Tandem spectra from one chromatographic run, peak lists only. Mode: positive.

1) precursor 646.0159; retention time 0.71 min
181.013/10, 207.036/12, 297.868/9, 324.110/8, 335.813/10, 362.895/10, 382.831/9, 387.403/10, 387.849/10, 397.897/11, 432.813/11, 460.838/11, 462.474/8, 474.427/9, 478.832/10, 497.312/10, 505.292/12, 508.752/9, 515.848/12, 517.109/9, 517.991/12, 522.270/11, 523.325/10, 536.896/11, 540.025/10, 549.810/8, 560.292/11, 560.762/8, 564.577/9, 571.097/16, 575.980/13, 621.125/9, 641.056/8, 644.012/100, 644.165/10, 646.009/13.

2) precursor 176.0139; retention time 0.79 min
83.000/22, 88.994/16, 89.942/18, 98.975/13, 106.996/19, 120.952/46, 122.949/27, 125.006/19, 130.063/20, 138.951/60, 140.961/16, 156.909/16, 156.961/100, 157.961/38, 158.940/16, 158.969/23, 172.966/27, 172.995/21, 173.071/18, 173.984/21.

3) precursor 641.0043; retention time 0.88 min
140.108/37, 174.005/25, 228.973/25, 302.186/33, 306.922/35, 371.979/24, 373.979/27, 395.324/31, 412.967/34, 420.813/36, 437.869/37, 454.336/29, 467.769/40, 475.800/33, 477.758/32, 479.880/26, 488.326/35, 490.842/30, 493.237/26, 503.823/24, 504.095/29, 504.814/39, 516.101/34, 521.988/27, 528.833/25, 532.946/29, 537.453/30, 537.794/28, 544.787/26, 553.138/27, 553.784/33, 562.020/27, 583.010/26, 583.067/24, 602.016/100, 624.946/24.

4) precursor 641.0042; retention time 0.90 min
161.017/31, 199.770/32, 291.931/32, 374.868/39, 388.903/32, 397.386/46, 414.973/33, 415.123/44, 419.354/29, 432.817/38, 446.856/34, 450.513/38, 451.142/30, 452.342/35, 456.810/34, 462.824/30, 464.875/32, 486.755/33, 491.825/36, 504.760/36, 517.429/30, 518.039/34, 528.403/37, 535.809/44, 535.984/41, 549.428/37, 551.293/42, 558.773/30, 564.237/34, 580.416/30, 582.020/42, 602.016/100, 603.071/39, 620.016/30, 622.020/43, 637.984/30.

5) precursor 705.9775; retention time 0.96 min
353.979/6, 446.833/5, 455.982/5, 466.832/7, 475.991/5, 504.818/7, 517.977/5, 518.026/8, 519.942/9, 521.140/7, 529.766/6, 535.330/6, 539.972/5, 540.739/8, 543.748/7, 554.804/5, 559.257/7, 583.038/6, 595.290/6, 602.017/13, 603.019/5, 612.756/7, 631.668/6, 637.964/5, 638.958/6, 640.945/5, 644.010/100, 645.011/28, 650.715/7, 664.633/5, 678.786/6, 685.905/6, 685.980/6, 686.994/5, 704.000/5, 705.983/17.

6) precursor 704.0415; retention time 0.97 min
204.243/7, 272.130/6, 301.143/6, 331.206/6, 413.355/6, 429.865/8, 430.810/6, 436.003/6, 475.895/6, 502.427/11, 505.288/6, 510.732/7, 512.350/6, 520.010/6, 523.297/5, 530.700/5, 532.762/6, 546.872/8, 560.781/7, 565.286/6, 567.050/7, 589.812/6, 595.746/6, 596.634/7, 602.016/10, 609.716/8, 616.087/6, 619.942/5, 623.036/6, 641.000/8, 643.227/6, 644.011/100, 644.080/8, 645.016/28, 657.981/10, 698.001/7.

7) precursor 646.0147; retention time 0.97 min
145.119/8, 266.954/11, 329.179/9, 340.308/9, 340.352/8, 341.237/6, 356.887/10, 360.864/9, 407.808/7, 411.849/6, 427.823/7, 439.847/6, 442.842/8, 447.161/10, 454.853/7, 467.730/7, 487.128/6, 489.329/8, 493.246/6, 498.727/7, 514.751/8, 515.297/8, 520.468/10, 522.352/10, 524.767/8, 529.423/8, 538.186/7, 550.757/7, 566.151/6, 570.948/6, 571.081/6, 594.790/6, 622.131/6, 642.667/6, 644.010/100, 644.099/8.

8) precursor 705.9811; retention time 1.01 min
84.914/7, 164.023/5, 322.830/5, 333.227/6, 333.859/4, 348.896/5, 363.099/5, 411.848/5, 442.060/7, 455.972/5, 470.740/6, 500.304/5, 500.758/5, 508.815/6, 513.782/5, 520.006/6, 540.005/4, 562.036/5, 566.761/6, 582.012/4, 583.034/5, 602.021/22, 602.089/6, 603.232/5, 622.024/4, 639.964/5, 644.009/100, 644.836/6, 645.011/19, 646.005/5, 649.722/5, 666.243/5, 685.981/5, 686.036/5, 688.386/5, 705.983/17.

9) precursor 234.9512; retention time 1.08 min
84.013/12, 91.084/9, 99.989/12, 105.071/11, 128.964/9, 130.934/9, 132.906/9, 132.959/9, 134.940/10, 135.939/12, 140.169/9, 147.012/9, 152.950/9, 158.009/9, 160.916/8, 164.966/10, 166.935/10, 170.961/14, 172.966/9, 174.981/14, 178.911/9, 180.921/9, 182.983/10, 184.974/15, 188.976/10, 194.927/9, 198.932/28, 201.948/9, 202.076/8, 203.936/9, 203.949/10, 206.978/14, 216.940/22, 219.955/9, 232.891/10, 234.950/100.

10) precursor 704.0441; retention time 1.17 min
84.958/8, 289.944/5, 296.846/5, 388.836/6, 398.980/6, 406.885/5, 422.282/5, 465.223/7, 478.831/6, 481.114/8, 487.791/6, 492.429/5, 494.814/6, 502.868/5, 507.305/5, 507.820/5, 522.924/5, 547.388/5, 553.265/7, 567.613/5, 578.775/5, 598.257/5, 602.019/11, 602.064/6, 603.029/7, 613.922/5, 622.029/5, 628.081/5, 634.724/5, 644.010/100, 645.002/19, 645.998/10, 647.019/5, 659.962/6, 685.959/7, 689.988/5.

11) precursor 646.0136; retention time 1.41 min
179.151/5, 282.291/7, 293.013/7, 339.883/7, 359.868/6, 361.854/6, 381.653/12, 389.456/6, 417.817/8, 421.804/6, 429.844/6, 433.839/7, 437.337/8, 447.855/6, 448.823/6, 453.070/5, 459.337/6, 468.801/6, 471.866/8, 472.817/7, 472.860/5, 487.944/7, 488.797/6, 495.788/6, 516.765/7, 530.352/5, 540.323/5, 540.735/6, 544.838/5, 559.717/6, 559.793/7, 562.892/5, 572.093/5, 574.797/7, 586.793/7, 644.011/100.

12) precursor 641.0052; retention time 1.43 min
125.994/22, 184.934/23, 254.938/22, 259.072/19, 311.943/20, 350.792/25, 351.917/21, 384.802/24, 396.000/22, 406.801/25, 417.837/22, 429.851/25, 435.978/20, 443.306/22, 457.311/39, 459.316/26, 463.021/19, 464.875/40, 479.850/29, 490.794/22, 508.080/24, 510.785/24, 518.002/22, 533.341/19, 535.827/22, 537.776/24, 537.997/19, 540.494/22, 542.789/22, 545.209/25, 549.319/19, 554.795/22, 571.471/25, 582.040/34, 602.021/100, 614.272/21.

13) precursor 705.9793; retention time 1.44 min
294.734/5, 369.988/6, 396.843/5, 441.032/5, 458.230/6, 474.747/8, 482.305/5, 485.786/7, 487.303/6, 500.166/5, 502.222/8, 502.873/6, 533.708/7, 538.767/5, 553.793/5, 558.777/5, 559.670/6, 570.767/6, 571.870/6, 584.768/6, 589.735/8, 597.742/6, 602.019/22, 603.034/5, 620.813/6, 622.026/6, 622.875/7, 629.930/6, 633.728/5, 640.190/6, 644.010/100, 645.008/26, 680.626/6, 681.980/5, 686.984/10, 705.986/18.

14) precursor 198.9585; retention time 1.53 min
88.932/10, 88.981/10, 97.924/10, 106.994/12, 116.934/12, 116.953/11, 116.976/11, 117.932/23, 118.035/13, 120.953/39, 121.006/14, 121.953/19, 122.947/10, 134.945/21, 136.961/10, 138.960/76, 139.964/10, 140.900/10, 140.960/36, 142.855/10, 152.950/28, 156.970/67, 157.016/14, 157.964/13, 158.969/30, 159.966/10, 160.108/11, 160.941/14, 163.972/14, 174.980/100, 175.980/11, 176.979/36, 180.957/11, 183.006/11, 192.979/13, 194.987/13.

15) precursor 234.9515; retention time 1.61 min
54.921/11, 115.969/13, 119.085/12, 121.026/9, 128.961/10, 132.917/12, 132.958/10, 134.939/36, 135.060/9, 152.930/9, 158.907/16, 158.990/9, 160.911/9, 163.009/9, 165.902/9, 166.961/9, 167.915/12, 168.925/12, 170.914/12, 174.982/10, 184.966/10, 186.935/17, 191.941/11, 196.975/10, 198.933/34, 199.929/9, 200.895/10, 208.927/10, 212.930/10, 214.884/12, 216.941/29, 217.098/10, 218.938/12, 232.942/12, 232.967/10, 234.950/100.

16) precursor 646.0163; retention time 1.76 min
48.943/12, 121.067/6, 245.019/7, 323.144/6, 341.226/6, 352.902/8, 356.879/7, 391.156/6, 400.868/7, 413.840/8, 420.808/7, 424.835/8, 428.374/8, 430.859/8, 437.848/7, 443.168/7, 448.802/8, 452.757/7, 466.793/6, 474.790/7, 482.444/8, 484.302/8, 501.790/8, 514.774/7, 515.775/6, 521.743/6, 525.997/8, 538.808/6, 540.286/7, 553.844/7, 562.250/6, 582.784/7, 623.049/8, 644.007/100, 644.089/7, 644.210/6.

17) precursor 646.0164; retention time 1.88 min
132.984/7, 203.025/9, 211.144/8, 325.195/8, 328.076/7, 341.240/14, 344.653/7, 344.893/8, 358.357/8, 410.349/8, 432.825/7, 435.854/9, 439.105/8, 447.750/7, 451.358/7, 451.852/8, 453.137/8, 456.406/13, 460.795/10, 474.803/8, 484.153/9, 497.737/7, 504.162/9, 506.803/9, 516.787/7, 526.759/7, 529.843/7, 537.757/7, 566.846/7, 583.728/11, 599.896/7, 615.746/11, 643.257/8, 644.010/100, 644.139/8, 646.024/9.

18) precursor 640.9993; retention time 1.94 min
182.055/20, 292.900/24, 298.314/17, 319.026/17, 338.890/20, 351.958/19, 373.115/19, 417.979/17, 428.850/25, 430.834/18, 433.152/21, 466.857/18, 471.806/18, 472.908/19, 474.807/21, 486.544/24, 502.792/25, 508.245/17, 509.061/17, 509.748/22, 522.047/18, 525.806/18, 534.792/27, 547.295/21, 548.235/22, 549.264/24, 554.251/19, 555.357/21, 555.755/21, 562.035/21, 572.740/18, 582.027/29, 602.024/100, 603.029/18, 622.018/19, 625.920/19.

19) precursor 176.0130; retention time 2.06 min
56.055/15, 69.915/18, 82.994/19, 88.982/26, 92.901/18, 97.006/26, 98.975/18, 106.990/20, 111.024/21, 115.977/17, 116.933/16, 116.974/21, 120.932/17, 120.952/42, 122.947/48, 125.000/19, 125.025/18, 130.009/15, 133.951/23, 134.036/15, 134.943/19, 136.933/16, 138.952/66, 139.962/15, 140.965/16, 148.959/15, 150.958/16, 152.956/27, 153.970/18, 156.965/100, 157.965/30, 158.968/33, 161.906/20, 162.970/25, 170.961/26, 173.961/14.

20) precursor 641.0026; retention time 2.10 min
155.954/47, 307.887/41, 310.982/53, 327.990/40, 350.341/50, 358.169/49, 380.307/41, 382.936/51, 398.381/40, 402.837/39, 422.932/37, 426.792/70, 429.857/38, 447.855/47, 450.539/40, 450.851/40, 452.808/37, 467.313/39, 470.244/50, 472.869/47, 481.803/37, 481.833/37, 504.810/42, 514.427/37, 530.800/37, 531.208/48, 537.435/42, 556.819/39, 562.002/56, 569.676/37, 588.856/42, 602.020/100, 603.029/47, 605.920/50, 622.035/37, 637.957/41.

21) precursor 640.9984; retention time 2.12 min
186.964/35, 194.997/29, 225.966/33, 275.931/30, 310.975/32, 350.829/40, 354.851/30, 393.983/34, 395.019/29, 404.963/31, 413.836/34, 428.841/34, 435.986/27, 441.324/33, 449.818/33, 461.047/42, 465.886/36, 467.820/33, 469.055/38, 477.984/27, 482.838/34, 500.317/34, 501.795/38, 526.718/29, 537.992/29, 539.820/29, 553.120/27, 556.758/35, 563.991/41, 566.757/29, 572.754/40, 585.739/34, 602.027/100, 603.021/63, 619.986/29, 622.031/41.

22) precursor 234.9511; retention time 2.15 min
101.059/13, 110.073/12, 122.976/9, 138.969/8, 142.018/10, 150.914/8, 151.941/8, 154.031/18, 158.925/8, 166.938/14, 167.954/8, 168.923/24, 169.920/10, 172.088/11, 176.940/8, 177.053/11, 178.922/9, 181.924/10, 189.008/9, 193.945/9, 194.913/8, 194.955/10, 198.928/36, 199.928/10, 200.946/11, 201.930/10, 202.082/9, 202.949/10, 203.925/11, 204.933/9, 209.955/15, 212.930/10, 212.962/9, 213.063/11, 216.939/31, 234.949/100.

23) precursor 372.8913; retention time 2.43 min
102.016/49, 156.999/50, 169.066/52, 174.916/61, 197.969/60, 229.923/72, 247.903/70, 247.931/81, 249.034/58, 271.930/100, 272.990/48, 285.947/48, 297.985/64, 309.947/67, 320.341/53, 329.006/54, 331.991/50, 336.879/66, 338.007/51, 343.886/58, 354.885/85, 355.956/77, 356.882/79, 372.888/54.

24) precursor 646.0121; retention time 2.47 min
131.161/10, 136.844/8, 299.892/11, 315.199/8, 342.244/10, 356.891/7, 357.875/8, 413.868/7, 427.839/7, 436.796/10, 442.490/11, 455.778/8, 464.824/7, 470.874/8, 472.938/8, 480.303/8, 484.192/10, 489.482/11, 499.877/7, 500.757/7, 511.338/7, 513.277/7, 515.527/8, 516.968/7, 517.434/8, 524.780/10, 544.277/8, 546.970/8, 549.418/8, 558.824/7, 564.241/9, 570.796/8, 579.913/7, 628.011/7, 644.008/100, 646.010/9.

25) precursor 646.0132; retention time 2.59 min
152.055/9, 295.184/10, 310.863/11, 312.871/9, 357.180/10, 400.841/8, 402.877/11, 419.847/15, 421.457/9, 424.401/11, 435.319/12, 446.837/10, 453.451/14, 455.829/9, 458.000/10, 471.823/9, 478.740/11, 497.329/11, 502.320/10, 504.354/9, 518.825/9, 519.729/9, 521.825/10, 536.748/10, 542.085/9, 549.777/13, 555.287/9, 559.299/12, 561.742/9, 564.785/9, 590.710/9, 596.246/9, 596.867/9, 622.026/13, 644.010/100, 646.013/10.

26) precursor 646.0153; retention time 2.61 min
211.150/8, 229.153/7, 266.977/5, 309.193/4, 326.961/6, 331.003/5, 341.237/5, 364.893/8, 424.307/12, 429.214/6, 438.327/7, 438.872/5, 439.505/4, 454.862/7, 459.333/9, 464.824/6, 472.860/5, 484.258/8, 491.323/7, 498.927/5, 518.280/9, 528.801/5, 532.978/5, 536.357/6, 538.274/8, 538.449/8, 542.298/5, 554.809/8, 586.779/5, 592.698/5, 602.018/6, 622.027/10, 622.751/5, 638.732/6, 643.807/7, 644.009/100.

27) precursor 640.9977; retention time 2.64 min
99.995/25, 100.979/32, 116.861/20, 170.102/25, 178.976/24, 214.930/23, 265.100/22, 302.907/22, 316.022/19, 316.903/25, 370.899/24, 382.804/20, 392.839/33, 410.825/21, 418.825/23, 419.330/23, 424.802/22, 442.478/20, 462.264/22, 464.871/20, 488.471/24, 510.821/24, 517.041/21, 525.473/21, 538.486/20, 538.763/21, 540.002/20, 544.017/22, 562.008/21, 568.798/22, 569.865/27, 581.792/22, 582.021/19, 602.018/100, 603.034/24, 603.119/20.

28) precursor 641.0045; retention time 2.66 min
204.064/35, 242.038/31, 270.003/33, 310.803/30, 316.797/42, 318.012/31, 328.869/29, 336.994/36, 357.237/39, 370.956/37, 381.362/32, 388.888/29, 428.847/57, 431.871/31, 452.787/48, 454.251/63, 458.307/48, 459.849/39, 467.812/30, 472.834/31, 475.787/31, 479.802/36, 480.918/33, 482.414/34, 489.087/35, 531.891/31, 558.777/35, 560.400/31, 560.753/35, 563.015/34, 564.785/35, 582.016/72, 582.540/31, 590.759/30, 601.129/36, 602.022/100.

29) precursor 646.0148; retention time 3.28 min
120.993/8, 226.127/9, 314.226/8, 332.952/10, 381.851/9, 397.837/8, 406.825/10, 414.151/10, 433.823/8, 434.821/9, 436.842/10, 438.289/9, 438.810/9, 457.345/8, 460.791/9, 464.807/11, 468.392/7, 471.310/10, 481.271/10, 489.228/8, 490.468/13, 498.816/8, 525.865/9, 539.848/10, 539.996/8, 551.223/9, 558.758/8, 566.828/11, 571.224/8, 579.267/10, 580.756/8, 584.757/8, 613.736/8, 622.741/11, 626.861/9, 644.008/100.

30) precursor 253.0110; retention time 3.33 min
82.064/9, 84.936/7, 91.055/9, 92.968/7, 99.988/7, 115.962/13, 116.930/9, 123.011/7, 126.835/7, 128.015/9, 133.968/6, 145.946/7, 156.924/9, 169.944/7, 171.987/8, 175.931/6, 180.068/7, 185.903/6, 187.907/7, 198.927/22, 210.948/7, 212.924/7, 214.945/6, 216.938/16, 217.942/13, 227.930/6, 231.921/9, 232.930/7, 234.950/100, 234.985/9, 236.948/19, 240.920/8, 242.914/7, 242.945/11, 243.910/7, 248.937/7.

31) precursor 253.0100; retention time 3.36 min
84.962/11, 95.982/10, 98.983/14, 113.963/10, 115.962/14, 118.992/13, 133.973/12, 134.940/17, 136.947/12, 137.000/11, 138.961/13, 141.907/10, 152.949/15, 168.981/10, 169.017/10, 170.961/15, 187.947/10, 195.083/9, 195.914/12, 197.895/11, 198.931/14, 206.899/12, 211.954/12, 216.941/41, 222.901/11, 230.925/10, 231.011/10, 231.927/10, 232.858/9, 232.936/10, 234.913/11, 234.949/100, 235.954/12, 236.944/16, 237.954/11, 248.938/11.

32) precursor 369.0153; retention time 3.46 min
103.009/68, 129.104/56, 189.947/54, 205.053/54, 224.894/55, 238.931/55, 240.824/57, 243.029/58, 246.075/58, 247.932/59, 275.908/54, 277.916/68, 282.891/55, 289.987/72, 290.897/97, 295.902/62, 298.011/66, 306.897/65, 307.956/98, 309.914/65, 310.989/75, 312.389/56, 315.023/54, 316.850/54, 325.891/58, 327.997/59, 354.952/55, 356.039/100.

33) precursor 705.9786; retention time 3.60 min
84.912/7, 126.055/7, 136.067/7, 241.071/11, 386.172/8, 424.831/7, 446.766/7, 455.519/7, 469.805/7, 479.842/6, 491.548/9, 494.807/9, 498.186/7, 498.794/6, 499.487/8, 500.878/7, 512.774/7, 524.265/11, 529.752/10, 538.302/9, 547.394/9, 548.436/7, 552.905/9, 553.887/7, 554.378/7, 555.854/7, 556.407/7, 602.046/8, 622.038/7, 624.022/7, 644.010/100, 645.010/26, 645.105/8, 663.158/8, 686.031/7, 705.985/8.

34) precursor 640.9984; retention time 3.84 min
142.087/74, 145.031/66, 205.965/68, 277.933/66, 319.190/67, 341.413/86, 357.861/71, 382.864/60, 385.828/72, 391.310/66, 422.797/69, 436.834/60, 445.809/74, 458.324/72, 474.738/97, 476.793/69, 479.811/64, 484.328/60, 495.823/100, 496.403/63, 503.801/72, 509.789/62, 509.820/60, 513.787/60, 524.872/63, 530.805/62, 532.056/73, 540.513/74, 541.780/83, 550.402/66, 562.772/82, 569.140/71, 597.188/81, 600.647/94, 602.021/70, 608.507/79.

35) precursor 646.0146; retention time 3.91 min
129.104/11, 140.068/12, 201.104/9, 249.050/10, 253.101/11, 266.272/10, 269.807/9, 405.223/11, 407.146/9, 419.321/16, 426.040/13, 467.769/10, 470.373/12, 474.872/12, 482.440/10, 483.733/12, 483.825/11, 493.935/10, 494.757/12, 496.762/11, 500.282/9, 502.744/10, 504.470/12, 513.435/12, 518.794/18, 524.294/12, 546.700/9, 548.783/10, 549.772/11, 549.838/12, 550.957/11, 564.789/10, 572.749/10, 594.155/10, 603.495/10, 644.008/100.

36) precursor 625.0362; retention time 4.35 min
289.942/3, 331.956/4, 351.956/4, 393.971/4, 413.975/3, 415.971/3, 455.987/3, 475.990/6, 477.989/7, 540.006/16, 541.008/4, 558.015/6, 622.029/100, 623.029/40.

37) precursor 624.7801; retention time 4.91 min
331.954/2, 393.970/4, 413.978/2, 415.971/3, 455.987/4, 475.995/3, 477.989/6, 540.004/14, 541.008/4, 558.016/5, 622.029/100, 623.030/20.

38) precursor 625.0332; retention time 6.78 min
269.934/3, 289.943/3, 290.005/3, 291.939/2, 331.953/2, 349.961/2, 351.959/2, 352.946/2, 373.965/2, 393.972/3, 413.977/4, 415.970/3, 455.987/5, 475.995/6, 477.988/7, 478.992/2, 540.004/21, 541.007/10, 558.018/7, 622.030/100, 623.031/41.

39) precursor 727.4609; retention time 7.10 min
255.123/4, 263.077/4, 301.137/4, 302.138/4, 307.228/4, 339.228/5, 385.180/7, 407.812/4, 416.968/4, 430.843/3, 438.843/4, 441.366/4, 444.513/4, 449.826/4, 457.809/3, 478.810/4, 500.487/4, 504.828/4, 520.251/5, 525.337/4, 537.255/4, 539.774/4, 543.225/5, 561.276/4, 569.866/4, 580.718/4, 590.155/4, 590.769/4, 605.113/4, 606.772/5, 616.793/4, 622.310/4, 644.017/6, 690.678/4, 713.586/4, 727.458/100.

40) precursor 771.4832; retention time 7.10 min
150.077/4, 188.143/4, 199.096/5, 200.020/6, 225.121/6, 226.944/7, 238.888/6, 257.140/4, 270.118/5, 317.218/4, 346.231/4, 378.255/4, 380.354/4, 410.100/5, 413.901/6, 456.806/4, 474.786/5, 479.184/4, 479.850/4, 522.821/4, 528.536/5, 587.757/5, 590.377/4, 604.282/6, 616.754/5, 620.620/4, 620.709/5, 628.759/5, 680.745/4, 682.864/5, 683.212/4, 687.380/6, 688.684/4, 735.374/4, 768.541/4, 771.486/100.

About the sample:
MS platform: maXis
Method: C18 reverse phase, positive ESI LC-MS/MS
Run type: blank
MassIVE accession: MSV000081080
